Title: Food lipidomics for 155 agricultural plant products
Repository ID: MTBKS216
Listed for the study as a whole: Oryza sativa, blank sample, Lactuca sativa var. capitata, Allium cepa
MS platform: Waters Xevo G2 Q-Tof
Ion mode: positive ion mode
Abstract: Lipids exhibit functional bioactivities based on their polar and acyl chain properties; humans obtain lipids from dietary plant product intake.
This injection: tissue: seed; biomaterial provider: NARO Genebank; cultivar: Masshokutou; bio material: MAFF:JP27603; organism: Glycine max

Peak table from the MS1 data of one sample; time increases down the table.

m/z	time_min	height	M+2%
129.101	0.55	9.0e2	-
209.120	0.55	6.8e2	-
243.120	0.56	6.3e2	-
183.100	0.56	2.1e3	-
195.145	0.56	1.0e3	-
288.174	0.56	7.9e2	-
223.139	0.56	6.8e2	-
139.055	0.56	6.6e2	-
283.155	0.56	5.9e2	-
141.091	0.57	8.5e2	-
245.142	0.57	6.5e2	-
109.064	0.57	5.8e2	-
272.189	0.57	5.7e2	-
260.150	0.57	1.4e3	-
213.110	0.57	9.8e2	-
267.124	0.57	6.8e2	-
165.090	0.57	6.0e2	-
258.136	0.58	6.2e2	-
121.101	0.58	5.7e2	-
190.958	0.58	1.2e3	-
204.137	0.58	1.2e3	-
199.097	0.58	7.7e2	-
288.180	0.58	1.2e3	-
251.131	0.58	6.6e2	-
187.099	0.59	7.5e2	-
237.187	0.59	6.8e2	-
293.191	0.59	6.1e2	-
211.134	0.59	2.2e3	-
188.959	0.59	1.6e3	-
299.257	0.59	8.8e2	-
304.174	0.59	5.9e2	-
179.107	0.60	8.6e2	-
269.176	0.60	8.4e2	-
228.132	0.60	6.4e2	-
249.207	0.61	2.3e3	-
155.107	0.61	1.6e3	-
244.155	0.61	1.0e3	-
260.145	0.61	9.8e2	-
197.151	0.61	7.2e2	-
253.184	0.61	6.0e2	-
316.186	0.61	6.0e2	-
235.133	0.61	5.8e2	-
171.149	0.61	1.2e3	-
318.189	0.61	8.3e2	-
213.118	0.61	7.5e2	-
269.141	0.61	7.2e2	-
237.146	0.61	6.7e2	-
893.483	0.61	5.8e2	-
1070.546	0.62	2.2e3	-
251.187	0.62	1.0e3	-
237.151	0.62	7.9e2	-
125.096	0.62	5.7e2	-
262.168	0.62	8.2e2	-
223.134	0.62	7.1e2	-
391.279	0.62	7.1e2	-
225.113	0.63	9.6e2	-
139.076	0.63	9.6e2	-
185.114	0.63	9.2e2	-
182.192	0.63	5.8e2	-
171.103	0.63	1.2e3	-
1039.552	0.63	1.2e3	-
153.090	0.63	8.6e2	-
274.168	0.64	9.0e2	-
923.505	0.64	8.2e2	-
271.190	0.64	6.9e2	-
220.155	0.64	6.7e2	-
211.098	0.64	1.1e3	-
243.124	0.64	7.9e2	-
311.186	0.64	6.7e2	-
255.195	0.64	6.6e2	-
262.164	0.65	7.6e2	-
245.142	0.65	7.3e2	-
318.192	0.65	7.2e2	-
237.116	0.65	6.8e2	-
195.126	0.65	6.2e2	-
255.159	0.65	1.9e3	-
267.149	0.65	1.2e3	-
239.123	0.65	1.1e3	-
195.101	0.65	8.7e2	-
254.212	0.65	8.2e2	-
267.125	0.65	7.5e2	-
139.045	0.65	7.3e2	-
165.091	0.65	6.1e2	-
139.051	0.66	8.6e2	-
153.094	0.66	7.1e2	-
190.959	0.66	1.4e3	-
302.196	0.66	6.1e2	-
209.114	0.66	1.1e3	-
391.289	0.66	9.7e2	-
285.170	0.66	8.9e2	-
169.089	0.67	1.9e3	-
167.105	0.67	1.1e3	-
213.151	0.67	8.1e2	-
225.151	0.67	6.7e2	-
181.119	0.67	6.1e2	-
137.095	0.67	6.0e2	-
195.111	0.67	5.7e2	-
187.094	0.67	7.0e2	-
199.128	0.67	6.6e2	-
151.098	0.67	5.7e2	-
179.105	0.68	6.9e2	-
267.120	0.68	6.5e2	-
283.155	0.68	6.0e2	-
171.139	0.68	1.6e3	-
225.110	0.68	8.6e2	-
256.156	0.68	6.9e2	-
239.132	0.69	9.4e2	-
923.478	0.69	9.3e2	-
234.133	0.69	5.8e2	-
293.206	0.69	5.7e2	-
201.112	0.69	1.2e3	-
209.118	0.69	1.2e3	-
229.102	0.69	8.6e2	-
141.095	0.69	5.9e2	-
288.183	0.69	1.3e3	-
274.165	0.69	9.7e2	-
225.146	0.69	8.4e2	-
151.111	0.69	7.3e2	-
276.185	0.69	7.2e2	-
275.203	0.69	5.8e2	-
923.517	0.70	7.9e2	-
197.156	0.70	7.5e2	-
205.089	0.70	8.9e2	-
169.125	0.70	6.8e2	-
228.196	0.71	1.8e3	-
129.102	0.71	1.0e3	-
225.107	0.71	9.6e2	-
243.162	0.71	8.3e2	-
253.181	0.71	8.0e2	-
181.087	0.71	7.2e2	-
255.161	0.72	1.3e3	-
251.179	0.72	1.0e3	-
269.144	0.72	9.1e2	-
256.226	0.72	7.1e2	-
219.139	0.72	6.4e2	-
269.240	0.72	6.0e2	-
924.510	0.72	5.7e2	-
113.059	0.72	8.4e2	-
171.146	0.72	1.0e3	-
213.113	0.73	1.5e3	-
190.954	0.73	1.1e3	-
171.104	0.73	9.0e2	-
262.167	0.73	7.6e2	-
227.202	0.73	6.4e2	-
213.154	0.73	6.2e2	-
179.109	0.73	1.0e3	-
257.138	0.73	9.3e2	-
111.080	0.73	8.3e2	-
267.153	0.74	9.9e2	-
257.132	0.74	8.0e2	-
267.125	0.74	7.7e2	-
195.118	0.74	6.4e2	-
209.114	0.74	7.7e2	-
262.162	0.75	9.9e2	-
195.138	0.75	9.8e2	-
244.151	0.75	7.6e2	-
335.225	0.75	6.3e2	-
173.083	0.75	6.0e2	-
246.171	0.75	1.1e3	-
171.151	0.75	9.8e2	-
231.160	0.75	6.7e2	-
169.122	0.75	7.1e2	-
239.166	0.75	6.6e2	-
239.155	0.76	9.8e2	-
113.062	0.76	6.0e2	-
213.148	0.77	1.2e3	-
115.076	0.77	1.1e3	-
151.096	0.77	6.8e2	-
285.170	0.77	6.7e2	-
141.091	0.77	1.2e3	-
251.127	0.77	6.9e2	-
229.109	0.77	5.7e2	-
167.107	0.78	1.6e3	-
234.135	0.78	6.7e2	-
213.115	0.78	1.4e3	-
119.089	0.78	1.1e3	-
297.169	0.78	5.7e2	-
127.079	0.78	5.7e2	-
228.199	0.78	1.1e3	-
111.078	0.78	6.8e2	-
225.146	0.78	6.7e2	-
274.159	0.78	6.2e2	-
391.276	0.78	5.8e2	-
171.100	0.79	1.2e3	-
295.231	0.79	1.1e3	-
185.121	0.79	1.0e3	-
241.142	0.79	9.9e2	-
139.077	0.79	8.0e2	-
271.155	0.79	7.8e2	-
129.125	0.79	6.4e2	-
185.079	0.79	6.2e2	-
239.159	0.79	9.8e2	-
146.981	0.80	1.7e3	-
225.112	0.80	9.3e2	-
288.184	0.80	8.3e2	-
199.171	0.80	7.7e2	-
230.139	0.80	6.0e2	-
103.956	0.80	5.9e2	-
187.132	0.80	1.0e3	-
197.115	0.80	8.7e2	-
